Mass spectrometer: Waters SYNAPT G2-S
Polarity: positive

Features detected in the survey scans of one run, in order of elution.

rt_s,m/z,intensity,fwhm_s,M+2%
481,664.4522,3.8e2,76,-
481,453.2080,3.3e2,32,-
481,354.2858,2.3e2,32,-
484,200.0772,9.2e2,17,-
484,833.0127,8.9e2,32,-
484,420.0135,8.3e2,25,-
484,489.9129,7.5e2,28,-
484,723.9622,6.9e2,20,-
484,294.9993,6.3e2,36,-
484,620.9345,6.0e2,48,-
484,323.1948,5.5e2,43,-
484,263.0610,4.2e2,40,-
484,767.9244,4.0e2,28,-
484,783.8925,3.9e2,40,-
484,342.0199,2.5e2,25,-
489,435.9789,1.4e3,25,-
489,473.9373,1.2e3,28,-
489,326.9424,1.0e3,20,-
489,827.0058,9.1e2,25,-
489,345.0398,8.6e2,15,-
489,294.9901,7.3e2,28,-
489,817.0395,6.9e2,20,-
489,110.0076,5.1e2,32,-
489,525.0410,4.5e2,23,-
489,255.1457,4.3e2,15,-
489,475.9284,4.1e2,28,-
489,125.0712,4.1e2,64,-
489,309.2157,4.0e2,68,-
489,638.9044,3.3e2,25,-
489,503.1046,2.9e2,53,-
489,283.0462,2.8e2,48,-
489,187.1267,2.5e2,60,-
492,686.0121,1.4e3,28,-
492,848.9830,1.3e3,20,-
492,795.0571,1.3e3,23,-
492,451.9567,1.3e3,32,-
492,144.1384,1.2e3,17,-
492,258.2792,1.0e3,56,-
492,308.1867,9.0e2,25,-
492,664.0319,8.1e2,20,-
